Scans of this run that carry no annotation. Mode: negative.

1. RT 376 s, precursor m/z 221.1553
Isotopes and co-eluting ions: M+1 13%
strong (>30%): 221.155

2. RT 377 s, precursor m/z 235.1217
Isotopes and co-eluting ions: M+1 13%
strong (>30%): 177.093 218.097 220.096 235.121

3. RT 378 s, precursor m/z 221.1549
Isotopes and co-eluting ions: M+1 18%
strong (>30%): 138.909 221.155

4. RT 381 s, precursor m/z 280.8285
strong (>30%): 240.873

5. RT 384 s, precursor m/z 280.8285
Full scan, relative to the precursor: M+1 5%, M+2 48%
strong (>30%): 200.900

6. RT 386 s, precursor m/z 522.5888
strong (>30%): 126.905 361.747

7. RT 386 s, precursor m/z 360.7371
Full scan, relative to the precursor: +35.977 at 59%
strong (>30%): 126.905

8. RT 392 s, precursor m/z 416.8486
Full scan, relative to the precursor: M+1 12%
strong (>30%): 126.905 416.846
medium (5-30%): 373.162

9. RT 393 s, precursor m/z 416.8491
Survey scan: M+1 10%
strong (>30%): 126.905 416.851

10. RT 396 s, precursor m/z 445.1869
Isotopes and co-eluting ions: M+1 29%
strong (>30%): 138.940 276.499 401.306

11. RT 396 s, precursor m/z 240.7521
strong (>30%): 240.751 241.215

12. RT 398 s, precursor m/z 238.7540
strong (>30%): 221.067

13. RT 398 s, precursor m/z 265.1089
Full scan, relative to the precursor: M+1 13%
strong (>30%): 265.147

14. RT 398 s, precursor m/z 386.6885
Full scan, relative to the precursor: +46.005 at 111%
strong (>30%): 126.905

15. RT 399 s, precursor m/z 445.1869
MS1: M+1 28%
strong (>30%): 126.905 282.823

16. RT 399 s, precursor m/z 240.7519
strong (>30%): 122.743 240.751
medium (5-30%): 159.835

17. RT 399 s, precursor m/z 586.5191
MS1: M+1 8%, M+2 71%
strong (>30%): 126.906

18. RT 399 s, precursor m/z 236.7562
strong (>30%): 236.758

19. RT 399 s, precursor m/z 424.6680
strong (>30%): 126.908

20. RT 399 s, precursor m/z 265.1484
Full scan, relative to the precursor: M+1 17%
strong (>30%): 265.147

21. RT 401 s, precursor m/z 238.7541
strong (>30%): 221.062 238.753

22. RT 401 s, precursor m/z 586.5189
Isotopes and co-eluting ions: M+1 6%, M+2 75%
strong (>30%): 126.906

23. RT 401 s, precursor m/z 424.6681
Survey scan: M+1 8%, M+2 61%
strong (>30%): 126.904 345.748

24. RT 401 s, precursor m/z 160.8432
strong (>30%): 160.841

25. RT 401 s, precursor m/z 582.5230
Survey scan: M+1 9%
strong (>30%): 126.905 233.066

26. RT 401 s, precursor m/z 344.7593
strong (>30%): 205.085 260.090

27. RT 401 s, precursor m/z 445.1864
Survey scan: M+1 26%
strong (>30%): 126.906

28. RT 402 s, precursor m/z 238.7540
strong (>30%): 238.752

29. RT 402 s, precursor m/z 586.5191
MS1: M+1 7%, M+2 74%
strong (>30%): 126.906

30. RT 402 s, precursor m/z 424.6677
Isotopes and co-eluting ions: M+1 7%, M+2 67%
strong (>30%): 126.901

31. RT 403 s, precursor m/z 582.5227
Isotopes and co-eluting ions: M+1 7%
strong (>30%): 116.929 126.905 421.115

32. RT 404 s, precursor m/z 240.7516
strong (>30%): 240.750

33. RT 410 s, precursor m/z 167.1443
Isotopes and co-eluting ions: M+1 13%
strong (>30%): 151.111

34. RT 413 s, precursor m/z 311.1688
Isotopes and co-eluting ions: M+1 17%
strong (>30%): 311.169
medium (5-30%): 188.939

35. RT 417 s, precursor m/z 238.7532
strong (>30%): 238.754

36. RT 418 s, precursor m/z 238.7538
strong (>30%): 166.945 238.756

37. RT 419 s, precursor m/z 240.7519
strong (>30%): 240.753

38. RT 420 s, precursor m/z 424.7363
strong (>30%): 126.906 424.734
medium (5-30%): 422.733

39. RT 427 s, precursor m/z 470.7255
strong (>30%): 126.906 470.725

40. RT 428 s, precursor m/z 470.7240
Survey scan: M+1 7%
strong (>30%): 470.725
medium (5-30%): 126.905

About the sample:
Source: Asparagopsis taxiformis
MS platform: Bruker timsTOF
Preparation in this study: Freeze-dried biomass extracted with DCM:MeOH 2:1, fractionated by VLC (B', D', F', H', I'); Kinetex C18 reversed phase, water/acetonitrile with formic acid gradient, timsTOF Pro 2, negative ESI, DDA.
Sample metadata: sampling year: 2022; material: gametophyte thalli; time: Summer; temp: 30
Title: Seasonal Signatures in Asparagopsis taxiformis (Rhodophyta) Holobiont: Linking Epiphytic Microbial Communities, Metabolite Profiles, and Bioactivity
